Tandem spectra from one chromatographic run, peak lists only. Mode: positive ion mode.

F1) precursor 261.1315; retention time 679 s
| m/z | rel. int. |
|---|---|
| 261.131 | 100 |
| 234.025 | 12 |
| 162.105 | 10 |
| 158.957 | 9 |
| 161.051 | 9 |
| 220.134 | 9 |
| 169.050 | 8 |
| 226.903 | 7 |
| 80.948 | 7 |
| 177.141 | 6 |

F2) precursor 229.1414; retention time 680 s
| m/z | rel. int. |
|---|---|
| 229.143 | 100 |
| 129.971 | 8 |
| 119.972 | 6 |
| 118.972 | 6 |
| 149.092 | 6 |
| 215.053 | 6 |
| 167.057 | 5 |
| 172.087 | 4 |

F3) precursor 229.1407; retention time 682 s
| m/z | rel. int. |
|---|---|
| 229.141 | 100 |
| 192.114 | 8 |
| 188.971 | 7 |
| 184.884 | 7 |
| 130.077 | 6 |
| 172.087 | 6 |
| 162.885 | 6 |
| 170.068 | 6 |
| 177.106 | 6 |
| 84.045 | 5 |

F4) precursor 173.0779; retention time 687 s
| m/z | rel. int. |
|---|---|
| 173.079 | 100 |
| 130.060 | 31 |
| 125.070 | 11 |
| 131.065 | 9 |

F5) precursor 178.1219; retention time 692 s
| m/z | rel. int. |
|---|---|
| 137.100 | 100 |
| 119.045 | 97 |
| 130.918 | 79 |
| 91.050 | 73 |
| 93.072 | 73 |
| 154.934 | 67 |
| 151.082 | 55 |
| 160.085 | 52 |

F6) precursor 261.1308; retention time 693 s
| m/z | rel. int. |
|---|---|
| 261.130 | 100 |
| 90.975 | 14 |
| 177.094 | 13 |
| 235.891 | 9 |
| 259.110 | 9 |
| 132.977 | 9 |
| 80.946 | 8 |
| 184.888 | 7 |

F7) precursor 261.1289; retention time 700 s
| m/z | rel. int. |
|---|---|
| 261.129 | 100 |
| 177.008 | 10 |
| 184.105 | 10 |
| 235.895 | 9 |
| 217.027 | 9 |
| 80.946 | 8 |
| 182.893 | 7 |
| 239.006 | 7 |
| 240.872 | 7 |
| 246.070 | 7 |

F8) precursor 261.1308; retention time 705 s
| m/z | rel. int. |
|---|---|
| 261.133 | 100 |
| 228.055 | 9 |
| 257.897 | 8 |
| 189.091 | 8 |
| 90.976 | 7 |
| 239.948 | 7 |
| 247.112 | 6 |
| 205.088 | 6 |
| 251.893 | 6 |
| 80.943 | 6 |

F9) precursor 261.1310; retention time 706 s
| m/z | rel. int. |
|---|---|
| 261.133 | 100 |
| 205.051 | 11 |
| 219.134 | 8 |
| 233.899 | 8 |
| 204.069 | 7 |
| 90.976 | 7 |
| 162.065 | 6 |
| 201.138 | 6 |
| 175.992 | 5 |
| 220.865 | 5 |

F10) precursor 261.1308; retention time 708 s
| m/z | rel. int. |
|---|---|
| 261.131 | 100 |
| 80.945 | 11 |
| 199.064 | 8 |
| 134.034 | 8 |
| 245.065 | 7 |
| 259.120 | 7 |
| 164.105 | 6 |
| 175.128 | 6 |
| 218.874 | 5 |
| 219.124 | 5 |

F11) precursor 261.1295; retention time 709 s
| m/z | rel. int. |
|---|---|
| 261.131 | 100 |
| 184.889 | 15 |
| 80.945 | 10 |
| 135.086 | 9 |
| 183.029 | 8 |
| 177.960 | 8 |
| 186.079 | 5 |
| 232.157 | 5 |
| 243.143 | 5 |
| 126.091 | 5 |

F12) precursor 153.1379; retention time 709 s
| m/z | rel. int. |
|---|---|
| 153.138 | 100 |
| 109.022 | 8 |

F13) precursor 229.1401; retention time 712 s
| m/z | rel. int. |
|---|---|
| 229.140 | 100 |
| 186.991 | 10 |
| 184.860 | 8 |
| 119.964 | 8 |
| 95.047 | 7 |
| 149.067 | 7 |
| 108.042 | 6 |
| 173.113 | 6 |
| 164.969 | 5 |
| 184.892 | 5 |

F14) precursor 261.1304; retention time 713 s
| m/z | rel. int. |
|---|---|
| 261.131 | 100 |
| 227.051 | 8 |
| 184.886 | 8 |
| 177.100 | 8 |
| 189.087 | 7 |
| 158.075 | 7 |
| 233.893 | 7 |
| 82.949 | 6 |
| 213.112 | 6 |
| 179.089 | 6 |

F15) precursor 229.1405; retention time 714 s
| m/z | rel. int. |
|---|---|
| 229.141 | 100 |
| 163.963 | 10 |
| 186.988 | 6 |
| 211.127 | 5 |
| 200.965 | 4 |
| 188.142 | 4 |
| 174.098 | 4 |
| 184.884 | 4 |

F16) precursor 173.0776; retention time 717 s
| m/z | rel. int. |
|---|---|
| 173.077 | 100 |
| 130.060 | 10 |
| 153.935 | 5 |
| 166.154 | 3 |

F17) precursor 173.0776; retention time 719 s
| m/z | rel. int. |
|---|---|
| 173.079 | 100 |
| 133.988 | 7 |
| 130.055 | 6 |
| 145.072 | 5 |

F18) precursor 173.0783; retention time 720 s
| m/z | rel. int. |
|---|---|
| 173.077 | 100 |
| 130.061 | 22 |

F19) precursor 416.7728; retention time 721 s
| m/z | rel. int. |
|---|---|
| 80.947 | 100 |
| 82.944 | 34 |
| 190.901 | 34 |
| 139.082 | 19 |
| 228.231 | 17 |
| 399.793 | 14 |
| 149.086 | 11 |
| 394.331 | 9 |
| 414.305 | 9 |
| 396.959 | 9 |

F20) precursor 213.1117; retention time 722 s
| m/z | rel. int. |
|---|---|
| 213.111 | 100 |
| 174.104 | 14 |
| 170.064 | 13 |
| 206.936 | 12 |
| 143.065 | 11 |
| 179.102 | 11 |

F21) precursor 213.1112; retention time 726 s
| m/z | rel. int. |
|---|---|
| 213.112 | 100 |
| 173.109 | 10 |

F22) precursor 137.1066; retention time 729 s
| m/z | rel. int. |
|---|---|
| 137.107 | 100 |
| 117.958 | 23 |

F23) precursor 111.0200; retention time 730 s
| m/z | rel. int. |
|---|---|
| 97.009 | 100 |
| 109.019 | 45 |
| 100.012 | 33 |
| 106.009 | 32 |
| 98.007 | 31 |
| 88.004 | 24 |
| 78.990 | 20 |
| 96.984 | 19 |

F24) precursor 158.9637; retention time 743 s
| m/z | rel. int. |
|---|---|
| 90.975 | 100 |
| 116.071 | 5 |

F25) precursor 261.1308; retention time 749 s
| m/z | rel. int. |
|---|---|
| 261.129 | 100 |
| 221.907 | 9 |
| 184.111 | 7 |
| 220.083 | 7 |
| 228.894 | 7 |
| 140.899 | 7 |
| 191.115 | 6 |
| 90.977 | 6 |
| 256.287 | 6 |
| 162.980 | 5 |

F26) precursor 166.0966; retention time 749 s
| m/z | rel. int. |
|---|---|
| 166.095 | 100 |
| 124.086 | 39 |
| 125.089 | 19 |
| 81.042 | 12 |
| 108.002 | 10 |
| 126.084 | 7 |
| 96.078 | 7 |
| 107.852 | 7 |
| 149.021 | 6 |
| 119.971 | 5 |

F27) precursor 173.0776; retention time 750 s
| m/z | rel. int. |
|---|---|
| 173.079 | 100 |
| 130.060 | 17 |
| 157.924 | 17 |
| 131.065 | 8 |

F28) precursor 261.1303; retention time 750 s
| m/z | rel. int. |
|---|---|
| 261.133 | 100 |
| 244.136 | 6 |
| 126.957 | 6 |
| 222.108 | 5 |
| 90.973 | 5 |
| 210.880 | 5 |
| 239.002 | 5 |
| 220.857 | 4 |
| 146.075 | 3 |
| 192.873 | 3 |

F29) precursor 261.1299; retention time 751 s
| m/z | rel. int. |
|---|---|
| 90.978 | 100 |
| 259.118 | 74 |
| 244.118 | 53 |
| 150.103 | 50 |
| 238.005 | 45 |
| 237.972 | 41 |
| 80.947 | 39 |
| 215.977 | 39 |
| 147.064 | 38 |
| 204.069 | 38 |

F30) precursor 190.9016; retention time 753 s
| m/z | rel. int. |
|---|---|
| 104.010 | 100 |
| 87.975 | 57 |
| 124.088 | 57 |
| 119.042 | 55 |
| 150.095 | 49 |
| 146.908 | 47 |
| 172.084 | 45 |
| 107.967 | 41 |
| 174.087 | 41 |
| 123.971 | 39 |

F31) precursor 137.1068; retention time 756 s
| m/z | rel. int. |
|---|---|
| 137.106 | 100 |
| 137.069 | 22 |
| 136.068 | 10 |
| 136.020 | 4 |

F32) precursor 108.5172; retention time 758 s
| m/z | rel. int. |
|---|---|
| 108.079 | 100 |
| 108.040 | 56 |
| 107.967 | 39 |

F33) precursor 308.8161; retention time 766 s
| m/z | rel. int. |
|---|---|
| 80.946 | 100 |
| 140.905 | 22 |
| 138.893 | 10 |
| 289.131 | 10 |
| 184.880 | 10 |
| 242.852 | 10 |
| 138.908 | 9 |
| 175.042 | 9 |
| 190.896 | 9 |
| 250.078 | 9 |

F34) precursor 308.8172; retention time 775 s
| m/z | rel. int. |
|---|---|
| 80.948 | 100 |
| 140.901 | 56 |
| 138.906 | 52 |
| 90.977 | 50 |
| 184.888 | 48 |
| 250.096 | 43 |
| 82.944 | 41 |
| 124.087 | 40 |
| 101.069 | 38 |
| 163.074 | 38 |

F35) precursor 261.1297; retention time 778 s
| m/z | rel. int. |
|---|---|
| 261.131 | 100 |
| 230.869 | 9 |
| 227.047 | 8 |
| 135.000 | 7 |
| 91.978 | 6 |
| 151.109 | 6 |
| 178.158 | 5 |
| 203.096 | 5 |
| 220.862 | 5 |
| 90.979 | 5 |

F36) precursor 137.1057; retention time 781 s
| m/z | rel. int. |
|---|---|
| 137.108 | 100 |
| 117.961 | 10 |
| 80.948 | 6 |
| 116.974 | 5 |

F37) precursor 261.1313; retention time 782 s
| m/z | rel. int. |
|---|---|
| 261.130 | 100 |
| 220.862 | 10 |
| 90.976 | 9 |
| 126.023 | 8 |
| 194.006 | 6 |
| 243.878 | 5 |
| 134.999 | 5 |
| 177.110 | 5 |
| 245.150 | 5 |
| 149.058 | 5 |

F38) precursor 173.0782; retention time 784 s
| m/z | rel. int. |
|---|---|
| 173.078 | 100 |
| 130.059 | 16 |

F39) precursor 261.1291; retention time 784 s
| m/z | rel. int. |
|---|---|
| 261.132 | 100 |
| 90.974 | 12 |
| 259.113 | 8 |
| 107.962 | 5 |
| 161.057 | 5 |
| 237.991 | 5 |
| 172.111 | 4 |
| 196.976 | 4 |
| 218.152 | 4 |
| 233.154 | 4 |

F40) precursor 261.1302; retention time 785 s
| m/z | rel. int. |
|---|---|
| 261.130 | 100 |
| 142.119 | 7 |
| 170.995 | 7 |
| 122.096 | 6 |
| 101.071 | 6 |
| 202.994 | 6 |
| 118.064 | 6 |
| 133.064 | 6 |
| 90.972 | 5 |
| 238.861 | 5 |

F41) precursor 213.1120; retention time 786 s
| m/z | rel. int. |
|---|---|
| 213.113 | 100 |
| 131.176 | 11 |
| 94.065 | 8 |

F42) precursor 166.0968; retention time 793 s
| m/z | rel. int. |
|---|---|
| 166.095 | 100 |
| 124.088 | 61 |
| 125.081 | 20 |
| 82.025 | 12 |
| 126.067 | 11 |
| 126.101 | 10 |
| 149.090 | 10 |
| 124.066 | 9 |
| 138.103 | 9 |
| 82.949 | 8 |

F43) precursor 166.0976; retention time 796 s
| m/z | rel. int. |
|---|---|
| 166.100 | 100 |
| 124.089 | 27 |
| 125.083 | 15 |
| 107.064 | 14 |
| 82.944 | 9 |
| 149.087 | 9 |
| 80.931 | 8 |
| 80.947 | 7 |
| 148.092 | 5 |

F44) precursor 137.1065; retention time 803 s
| m/z | rel. int. |
|---|---|
| 137.105 | 100 |
| 122.089 | 7 |
| 121.084 | 5 |

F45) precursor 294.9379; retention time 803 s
| m/z | rel. int. |
|---|---|
| 90.975 | 100 |
| 226.950 | 42 |
| 158.966 | 39 |
| 247.971 | 14 |
| 236.029 | 11 |
| 170.020 | 11 |
| 228.877 | 11 |
| 227.950 | 10 |
| 293.141 | 10 |
| 225.926 | 8 |

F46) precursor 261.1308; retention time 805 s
| m/z | rel. int. |
|---|---|
| 261.133 | 100 |
| 90.975 | 22 |
| 244.120 | 6 |
| 243.121 | 5 |
| 219.953 | 5 |
| 169.089 | 4 |
| 206.121 | 4 |
| 135.003 | 4 |
| 194.013 | 4 |
| 220.869 | 4 |

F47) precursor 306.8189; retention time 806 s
| m/z | rel. int. |
|---|---|
| 305.160 | 100 |
| 305.300 | 23 |
| 175.222 | 11 |
| 138.902 | 10 |
| 249.164 | 10 |
| 235.912 | 8 |
| 261.207 | 7 |
| 96.923 | 7 |
| 158.962 | 6 |
| 170.030 | 6 |

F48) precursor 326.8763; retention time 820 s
| m/z | rel. int. |
|---|---|
| 90.976 | 100 |
| 158.964 | 85 |
| 263.894 | 20 |
| 135.002 | 18 |
| 91.986 | 16 |
| 233.898 | 14 |
| 261.888 | 13 |
| 280.892 | 11 |
| 197.139 | 11 |
| 132.991 | 11 |

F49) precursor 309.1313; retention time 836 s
| m/z | rel. int. |
|---|---|
| 309.133 | 100 |
| 240.900 | 20 |
| 82.944 | 16 |
| 158.973 | 10 |
| 80.949 | 10 |
| 140.902 | 10 |
| 268.304 | 9 |
| 288.108 | 8 |
| 90.979 | 7 |
| 124.058 | 7 |

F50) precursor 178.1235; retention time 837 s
| m/z | rel. int. |
|---|---|
| 178.124 | 100 |
| 119.047 | 27 |
| 137.078 | 13 |
| 91.053 | 11 |
| 138.091 | 11 |

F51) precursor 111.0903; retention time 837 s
| m/z | rel. int. |
|---|---|
| 111.090 | 100 |
| 97.010 | 23 |
| 88.002 | 12 |
| 89.000 | 12 |

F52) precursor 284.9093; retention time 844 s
| m/z | rel. int. |
|---|---|
| 216.920 | 100 |
| 80.947 | 61 |
| 90.976 | 43 |
| 174.106 | 19 |
| 82.944 | 19 |
| 218.917 | 18 |
| 150.999 | 18 |
| 238.878 | 14 |
| 279.917 | 14 |
| 183.899 | 13 |

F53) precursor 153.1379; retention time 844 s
| m/z | rel. int. |
|---|---|
| 153.137 | 100 |
| 111.084 | 5 |
| 92.902 | 4 |
| 82.944 | 2 |

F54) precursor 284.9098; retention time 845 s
| m/z | rel. int. |
|---|---|
| 80.947 | 100 |
| 216.920 | 98 |
| 90.974 | 22 |
| 226.946 | 21 |
| 256.891 | 21 |
| 283.169 | 17 |
| 199.128 | 15 |
| 210.883 | 15 |
| 217.071 | 14 |
| 218.924 | 14 |

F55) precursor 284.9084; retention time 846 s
| m/z | rel. int. |
|---|---|
| 216.923 | 100 |
| 80.945 | 53 |
| 218.918 | 30 |
| 158.962 | 25 |
| 283.220 | 21 |
| 238.885 | 18 |
| 263.888 | 18 |
| 156.988 | 16 |
| 251.912 | 15 |
| 90.974 | 13 |

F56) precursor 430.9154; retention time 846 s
| m/z | rel. int. |
|---|---|
| 226.950 | 100 |
| 90.974 | 39 |
| 158.963 | 30 |
| 362.922 | 14 |
| 227.959 | 11 |
| 429.290 | 11 |
| 105.881 | 10 |
| 254.888 | 10 |
| 159.964 | 9 |
| 311.292 | 9 |

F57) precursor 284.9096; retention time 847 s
| m/z | rel. int. |
|---|---|
| 216.923 | 100 |
| 90.976 | 65 |
| 233.902 | 30 |
| 116.970 | 30 |
| 170.039 | 21 |
| 249.927 | 19 |
| 108.992 | 16 |
| 219.071 | 15 |
| 218.915 | 15 |
| 80.949 | 14 |

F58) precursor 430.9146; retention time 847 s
| m/z | rel. int. |
|---|---|
| 226.951 | 100 |
| 158.963 | 34 |
| 90.976 | 17 |
| 163.002 | 15 |
| 294.939 | 14 |
| 226.857 | 10 |
| 82.942 | 10 |
| 135.006 | 10 |
| 160.969 | 9 |
| 218.916 | 9 |

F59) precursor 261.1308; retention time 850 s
| m/z | rel. int. |
|---|---|
| 261.131 | 100 |
| 80.948 | 9 |
| 132.989 | 8 |
| 90.975 | 7 |
| 192.951 | 6 |
| 220.867 | 6 |
| 229.185 | 6 |
| 142.897 | 5 |
| 218.137 | 5 |
| 218.174 | 5 |

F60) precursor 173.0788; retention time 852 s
| m/z | rel. int. |
|---|---|
| 173.079 | 100 |
| 90.981 | 15 |
| 130.060 | 14 |
| 105.004 | 9 |
| 149.975 | 7 |
| 151.939 | 5 |

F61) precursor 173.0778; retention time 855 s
| m/z | rel. int. |
|---|---|
| 173.078 | 100 |
| 141.046 | 9 |
| 160.100 | 4 |

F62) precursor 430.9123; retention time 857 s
| m/z | rel. int. |
|---|---|
| 226.950 | 100 |
| 158.961 | 41 |
| 362.931 | 27 |
| 429.317 | 19 |
| 80.951 | 12 |
| 294.941 | 9 |
| 90.977 | 9 |
| 228.948 | 9 |
| 234.870 | 8 |
| 262.916 | 8 |

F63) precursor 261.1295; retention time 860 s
| m/z | rel. int. |
|---|---|
| 261.130 | 100 |
| 90.975 | 17 |
| 218.110 | 9 |
| 175.096 | 8 |
| 134.068 | 6 |
| 209.907 | 6 |
| 91.976 | 6 |
| 218.162 | 5 |
| 230.142 | 5 |
| 191.027 | 4 |

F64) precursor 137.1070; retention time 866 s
| m/z | rel. int. |
|---|---|
| 137.107 | 100 |
| 134.060 | 9 |

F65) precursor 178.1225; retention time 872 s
| m/z | rel. int. |
|---|---|
| 178.124 | 100 |
| 146.077 | 8 |
| 137.102 | 8 |
| 109.074 | 6 |
| 119.049 | 6 |

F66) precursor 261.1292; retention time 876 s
| m/z | rel. int. |
|---|---|
| 261.130 | 100 |
| 206.121 | 7 |
| 184.892 | 7 |
| 165.078 | 6 |
| 204.022 | 5 |
| 138.062 | 5 |
| 151.100 | 5 |
| 162.096 | 5 |
| 90.979 | 5 |
| 184.069 | 4 |

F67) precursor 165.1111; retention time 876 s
| m/z | rel. int. |
|---|---|
| 165.112 | 100 |
| 124.110 | 15 |
| 124.075 | 14 |
| 123.091 | 11 |
| 118.967 | 11 |
| 137.111 | 9 |
| 149.069 | 9 |
| 125.084 | 8 |
| 148.090 | 6 |

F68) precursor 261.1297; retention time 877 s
| m/z | rel. int. |
|---|---|
| 261.131 | 100 |
| 144.975 | 15 |
| 129.064 | 11 |
| 149.058 | 11 |
| 163.101 | 9 |
| 214.131 | 9 |
| 177.108 | 9 |
| 220.100 | 9 |
| 202.094 | 9 |
| 213.090 | 9 |

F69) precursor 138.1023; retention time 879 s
| m/z | rel. int. |
|---|---|
| 138.105 | 100 |
| 97.075 | 12 |
| 77.036 | 9 |
| 121.075 | 7 |
| 98.093 | 5 |

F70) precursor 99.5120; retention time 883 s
| m/z | rel. int. |
|---|---|
| 97.009 | 100 |
| 88.004 | 46 |
| 98.008 | 18 |
| 87.003 | 6 |
| 78.998 | 4 |
| 97.092 | 4 |

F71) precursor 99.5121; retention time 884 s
| m/z | rel. int. |
|---|---|
| 97.010 | 100 |
| 88.004 | 24 |
| 87.004 | 9 |
| 98.007 | 9 |
| 96.010 | 4 |

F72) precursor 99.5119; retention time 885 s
| m/z | rel. int. |
|---|---|
| 97.009 | 100 |
| 88.004 | 28 |
| 98.007 | 11 |
| 89.000 | 8 |
| 96.009 | 5 |
| 78.999 | 5 |
| 74.937 | 4 |
| 87.004 | 4 |

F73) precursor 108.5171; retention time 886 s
| m/z | rel. int. |
|---|---|
| 98.013 | 100 |
| 96.009 | 69 |
| 87.002 | 66 |
| 106.013 | 50 |
| 97.009 | 44 |
| 95.011 | 30 |
| 88.002 | 25 |
| 105.016 | 23 |
| 100.015 | 19 |
| 86.008 | 16 |

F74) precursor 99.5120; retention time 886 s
| m/z | rel. int. |
|---|---|
| 97.010 | 100 |
| 88.005 | 41 |
| 96.009 | 30 |
| 87.004 | 29 |
| 98.007 | 18 |

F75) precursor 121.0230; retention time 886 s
| m/z | rel. int. |
|---|---|
| 118.024 | 100 |
| 97.013 | 91 |
| 111.971 | 59 |
| 118.970 | 59 |
| 88.022 | 51 |
| 110.014 | 51 |
| 116.979 | 48 |
| 99.945 | 46 |
| 112.964 | 43 |
| 96.941 | 42 |

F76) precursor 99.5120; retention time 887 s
| m/z | rel. int. |
|---|---|
| 97.009 | 100 |
| 96.009 | 46 |
| 87.004 | 37 |
| 88.003 | 24 |
| 98.006 | 9 |
| 89.003 | 6 |
| 90.947 | 4 |
| 78.997 | 4 |

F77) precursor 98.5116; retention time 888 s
| m/z | rel. int. |
|---|---|
| 96.008 | 100 |
| 87.004 | 92 |
| 97.008 | 33 |
| 86.005 | 16 |
| 88.005 | 13 |
| 77.999 | 9 |
| 90.946 | 7 |
| 89.009 | 5 |
| 92.947 | 4 |

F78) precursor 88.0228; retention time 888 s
| m/z | rel. int. |
|---|---|
| 86.006 | 100 |
| 77.000 | 24 |
| 86.034 | 14 |
| 77.998 | 10 |

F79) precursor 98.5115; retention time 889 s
| m/z | rel. int. |
|---|---|
| 87.004 | 100 |
| 96.008 | 97 |
| 97.009 | 18 |
| 95.009 | 13 |
| 86.006 | 13 |
| 88.004 | 8 |
| 90.947 | 7 |
| 77.999 | 7 |
| 89.000 | 4 |

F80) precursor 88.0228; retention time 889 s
| m/z | rel. int. |
|---|---|
| 86.007 | 100 |
| 77.997 | 53 |
| 85.012 | 50 |
| 88.023 | 42 |
| 74.936 | 21 |

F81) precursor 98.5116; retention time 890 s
| m/z | rel. int. |
|---|---|
| 87.004 | 100 |
| 96.009 | 72 |
| 86.006 | 8 |
| 78.000 | 6 |
| 95.013 | 5 |

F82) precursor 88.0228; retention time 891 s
| m/z | rel. int. |
|---|---|
| 86.007 | 100 |
| 77.001 | 14 |
| 86.508 | 12 |
| 83.496 | 11 |

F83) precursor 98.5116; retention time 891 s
| m/z | rel. int. |
|---|---|
| 96.009 | 100 |
| 87.003 | 87 |
| 77.999 | 9 |
| 86.006 | 7 |
| 95.011 | 6 |
| 90.947 | 5 |

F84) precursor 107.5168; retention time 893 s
| m/z | rel. int. |
|---|---|
| 93.021 | 100 |
| 86.007 | 81 |
| 95.011 | 81 |
| 97.992 | 37 |
| 88.947 | 27 |
| 85.944 | 13 |

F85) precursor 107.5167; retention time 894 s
| m/z | rel. int. |
|---|---|
| 95.013 | 100 |
| 96.005 | 47 |
| 93.020 | 42 |
| 86.028 | 39 |
| 97.952 | 38 |
| 84.017 | 37 |
| 89.009 | 36 |
| 94.012 | 32 |
| 97.119 | 28 |
| 101.951 | 27 |

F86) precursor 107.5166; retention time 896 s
| m/z | rel. int. |
|---|---|
| 93.018 | 100 |
| 87.003 | 74 |
| 96.007 | 73 |
| 86.006 | 64 |
| 95.018 | 37 |
| 76.999 | 31 |
| 78.981 | 17 |
| 97.987 | 17 |
| 96.987 | 13 |
| 88.950 | 12 |

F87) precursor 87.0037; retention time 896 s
| m/z | rel. int. |
|---|---|
| 87.003 | 100 |
| 84.014 | 10 |

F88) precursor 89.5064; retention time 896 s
| m/z | rel. int. |
|---|---|
| 87.004 | 100 |
| 86.006 | 7 |
| 77.999 | 7 |

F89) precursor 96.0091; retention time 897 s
| m/z | rel. int. |
|---|---|
| 87.004 | 100 |
| 96.009 | 60 |
| 86.007 | 40 |
| 77.998 | 10 |

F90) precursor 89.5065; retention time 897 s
| m/z | rel. int. |
|---|---|
| 87.004 | 100 |
| 77.999 | 7 |
| 86.006 | 4 |

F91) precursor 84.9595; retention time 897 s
| m/z | rel. int. |
|---|---|
| 84.960 | 100 |

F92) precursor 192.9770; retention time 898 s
| m/z | rel. int. |
|---|---|
| 164.985 | 100 |
| 192.973 | 34 |
| 148.992 | 22 |
| 166.984 | 21 |
| 170.975 | 20 |
| 168.946 | 18 |
| 116.965 | 18 |
| 92.900 | 16 |
| 150.954 | 16 |
| 162.009 | 15 |

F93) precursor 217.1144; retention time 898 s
| m/z | rel. int. |
|---|---|
| 215.091 | 100 |
| 149.016 | 84 |
| 208.883 | 66 |
| 205.950 | 56 |
| 212.959 | 54 |
| 151.938 | 49 |
| 215.135 | 46 |
| 195.014 | 41 |
| 174.951 | 39 |
| 177.005 | 39 |

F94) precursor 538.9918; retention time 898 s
| m/z | rel. int. |
|---|---|
| 510.002 | 100 |
| 519.003 | 53 |
| 498.490 | 36 |
| 519.500 | 28 |
| 511.762 | 23 |
| 526.993 | 22 |
| 456.858 | 22 |
| 472.129 | 20 |
| 519.677 | 19 |
| 168.964 | 17 |

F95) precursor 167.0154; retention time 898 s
| m/z | rel. int. |
|---|---|
| 84.959 | 100 |
| 102.972 | 18 |
| 125.988 | 14 |
| 113.961 | 11 |
| 159.967 | 10 |
| 144.000 | 9 |
| 124.085 | 8 |
| 148.973 | 6 |
| 109.080 | 5 |
| 162.974 | 5 |

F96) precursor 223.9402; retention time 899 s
| m/z | rel. int. |
|---|---|
| 141.959 | 100 |
| 159.969 | 81 |
| 113.963 | 28 |
| 97.969 | 20 |
| 131.973 | 19 |
| 182.984 | 19 |
| 177.981 | 18 |
| 156.986 | 15 |
| 139.968 | 9 |
| 143.958 | 9 |

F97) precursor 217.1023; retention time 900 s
| m/z | rel. int. |
|---|---|
| 217.103 | 100 |
| 215.087 | 15 |
| 195.019 | 9 |
| 134.955 | 8 |
| 174.955 | 7 |
| 214.923 | 6 |
| 177.004 | 5 |
| 135.925 | 5 |
| 194.983 | 5 |
| 176.973 | 5 |

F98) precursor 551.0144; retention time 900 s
| m/z | rel. int. |
|---|---|
| 526.993 | 100 |
| 527.501 | 23 |
| 115.960 | 20 |
| 527.992 | 14 |
| 470.992 | 11 |
| 247.928 | 10 |
| 342.922 | 9 |
| 133.973 | 7 |
| 468.803 | 6 |
| 537.011 | 6 |

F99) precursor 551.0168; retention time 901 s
| m/z | rel. int. |
|---|---|
| 526.997 | 100 |
| 527.498 | 35 |
| 115.959 | 27 |
| 247.933 | 15 |
| 527.999 | 11 |
| 528.992 | 10 |
| 538.503 | 9 |
| 151.980 | 8 |
| 526.000 | 8 |
| 453.951 | 8 |

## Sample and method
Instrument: maXis
Study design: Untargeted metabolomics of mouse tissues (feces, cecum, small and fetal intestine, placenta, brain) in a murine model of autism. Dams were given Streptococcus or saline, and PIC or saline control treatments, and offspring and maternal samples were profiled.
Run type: blank
Study: CalTech murine model autism study
MassIVE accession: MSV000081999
